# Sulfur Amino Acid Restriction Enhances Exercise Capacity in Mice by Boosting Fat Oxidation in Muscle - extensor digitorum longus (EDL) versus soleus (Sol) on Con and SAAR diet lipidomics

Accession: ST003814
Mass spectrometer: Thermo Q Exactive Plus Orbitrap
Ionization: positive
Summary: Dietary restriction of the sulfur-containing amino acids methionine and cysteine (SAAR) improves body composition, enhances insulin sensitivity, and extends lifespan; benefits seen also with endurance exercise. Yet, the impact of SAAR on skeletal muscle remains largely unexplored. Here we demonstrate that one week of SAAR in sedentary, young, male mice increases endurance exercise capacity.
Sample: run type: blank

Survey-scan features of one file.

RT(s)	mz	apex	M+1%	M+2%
374	607.307	6.1e4	-	-
374	553.262	5.9e4	-	-
374	516.280	5.3e4	-	-
374	483.220	5.2e4	-	-
374	399.237	5.0e4	-	-
375	594.312	1.5e5	-	-
375	552.338	1.0e5	-	-
375	444.259	9.5e4	-	-
375	401.216	7.4e4	-	-
375	576.301	7.0e4	-	-
375	497.272	6.2e4	-	-
377	636.359	2.0e5	-	-
377	488.285	1.8e5	-	-
377	420.222	1.4e5	-	-
377	622.296	6.4e4	-	-
378	376.232	2.0e5	-	-
378	534.291	1.6e5	-	-
378	524.306	1.4e5	-	-
378	436.233	1.2e5	-	-
378	475.309	1.0e5	-	-
378	341.232	9.7e4	-	-
378	250.177	8.8e4	-	-
378	408.259	6.7e4	-	-
378	563.413	6.7e4	-	-
380	646.379	2.2e5	-	-
380	518.296	2.0e5	-	-
380	494.296	1.9e5	-	-
380	602.353	1.9e5	-	-
380	580.369	1.7e5	-	-
380	536.342	1.6e5	-	-
380	648.358	1.5e5	-	-
380	588.337	1.3e5	-	-
380	560.306	9.5e4	-	-
380	442.279	9.5e4	-	-
380	447.278	7.3e4	-	-
380	610.379	6.7e4	-	-
381	502.301	1.9e5	-	-
381	378.248	1.3e5	-	-
381	530.296	1.2e5	-	-
381	386.289	9.5e4	-	-
381	565.342	7.3e4	-	-
383	752.405	2.2e5	40	-
383	504.280	2.1e5	-	-
383	486.306	1.9e5	-	-
383	558.327	1.8e5	-	-
383	430.243	1.0e5	-	-
383	593.373	9.9e4	-	-
383	463.273	6.2e4	-	-
383	810.374	6.0e4	-	-
384	722.395	2.4e5	39	-
384	620.363	2.3e5	-	-
384	538.322	2.3e5	-	-
384	734.395	2.0e5	40	-
384	580.332	1.7e5	-	-
384	472.290	1.6e5	-	-
384	515.246	1.3e5	-	-
384	572.342	1.2e5	-	-
384	456.295	1.1e5	-	-
384	544.311	9.7e4	-	-
384	542.332	9.6e4	-	-
384	497.235	9.4e4	-	-
384	594.384	9.3e4	-	-
384	561.347	8.7e4	-	-
384	478.337	8.6e4	-	-
384	647.384	6.7e4	-	-
384	426.284	6.5e4	-	-
384	282.203	5.5e4	-	-
386	552.301	1.3e5	-	-
386	614.447	8.2e4	-	-
386	575.281	7.1e4	-	-
386	580.296	6.2e4	-	-
387	508.275	2.3e5	-	-
387	402.284	2.2e5	-	-
387	499.251	1.7e5	-	-
387	428.300	1.6e5	-	-
387	406.279	1.6e5	-	-
387	618.348	1.5e5	-	-
387	420.295	1.1e5	-	-
387	779.380	9.7e4	-	-
387	476.249	9.1e4	-	-
387	507.300	7.4e4	-	-
387	311.269	6.9e4	-	-
387	446.238	6.5e4	-	-
387	370.258	6.4e4	-	-
389	532.311	2.4e5	-	-
389	564.374	2.2e5	-	-
389	766.384	2.2e5	40	-
389	364.232	2.0e5	-	-
389	838.442	1.9e5	45	-
389	434.310	1.8e5	-	-
389	392.263	1.7e5	-	-
389	808.432	1.6e5	41	-
389	820.432	1.5e5	-	-
389	414.284	1.5e5	-	-
389	448.326	9.5e4	-	-
389	652.353	8.6e4	-	-
389	528.316	8.4e4	-	-
389	351.177	8.4e4	-	-
389	535.322	7.2e4	-	-
389	594.973	7.2e4	-	-
389	498.306	6.1e4	-	-
390	500.379	2.2e5	-	-
390	266.284	1.5e5	-	-
390	440.300	6.8e4	-	-
390	539.209	6.4e4	-	-
391	590.317	2.4e5	29	-
391	255.159	1.7e5	-	-
391	288.253	1.6e5	-	-
391	736.411	1.5e5	-	-
391	708.416	1.4e5	-	-
391	315.264	1.2e5	-	-
391	624.395	1.0e5	-	-
391	441.247	7.5e4	-	-
391	402.321	6.9e4	-	-
391	822.449	6.9e4	-	-
393	604.332	2.1e5	-	-
393	634.343	1.9e5	-	-
393	616.332	1.3e5	-	-
393	666.406	1.2e5	-	-
393	638.374	1.1e5	-	-
393	508.347	9.1e4	-	-
393	546.291	8.8e4	-	-
393	539.282	8.6e4	-	-
393	666.333	7.2e4	-	-
393	531.336	6.4e4	-	-
393	573.288	6.0e4	-	-
394	618.384	2.3e5	31	-
394	520.347	2.1e5	-	-
394	604.405	1.7e5	-	-
394	690.369	1.7e5	-	-
394	702.369	1.6e5	-	-
394	388.269	1.6e5	-	-
394	562.285	1.6e5	-	-
394	616.368	1.5e5	-	-
394	824.390	1.4e5	-	-
394	464.321	1.4e5	-	-
394	608.400	1.3e5	-	-
394	470.311	1.2e5	-	-
394	477.325	1.2e5	-	-
394	436.289	9.3e4	-	-
394	557.293	8.9e4	-	-
394	571.272	8.6e4	-	-
394	480.316	8.0e4	-	-
394	404.242	7.9e4	-	-
394	323.221	7.8e4	-	-
394	282.203	7.7e4	-	-
394	748.411	7.2e4	-	-
394	629.314	6.9e4	-	-
394	577.342	6.8e4	-	-
396	544.348	2.2e5	-	-
396	450.305	2.1e5	-	-
396	260.221	2.0e5	-	-
396	648.322	2.0e5	-	-
396	578.317	1.8e5	-	-
396	528.353	1.8e5	-	-
396	422.274	1.7e5	-	-
396	625.246	1.6e5	-	-
396	548.379	1.5e5	-	-
396	664.426	1.4e5	-	-
396	494.259	1.3e5	-	-
396	412.188	1.2e5	-	-
396	692.385	1.1e5	-	-
396	498.342	1.1e5	-	-
396	910.426	9.1e4	-	-
396	622.415	8.1e4	-	-
396	351.216	7.7e4	-	-
396	732.416	7.7e4	-	-
396	621.368	7.4e4	-	-
396	279.093	7.4e4	-	-
396	399.198	7.3e4	-	-
396	572.400	7.1e4	-	-
396	512.321	7.0e4	-	-
396	293.174	6.8e4	-	-
396	644.363	6.6e4	-	-
396	628.368	6.3e4	-	-
397	546.327	2.4e5	28	-
397	514.337	2.1e5	-	-
397	474.342	1.9e5	-	-
397	690.405	1.9e5	-	-
397	416.300	1.9e5	-	-
397	442.316	1.8e5	-	-
397	662.374	1.6e5	-	-
397	658.415	1.0e5	-	-
397	492.352	9.9e4	-	-
397	704.385	8.8e4	-	-
397	596.364	8.4e4	-	-
397	688.389	7.9e4	-	-
397	735.435	6.3e4	-	-
399	650.374	2.2e5	32	-
399	394.243	2.0e5	-	-
399	650.411	1.6e5	-	-
399	518.368	1.6e5	-	-
399	591.393	1.0e5	-	-
399	574.322	9.7e4	-	-
399	752.442	9.5e4	-	-
399	702.442	9.3e4	-	-
399	556.347	9.2e4	-	-
399	686.410	7.4e4	-	-
399	710.431	6.8e4	-	-
399	674.374	6.7e4	-	-
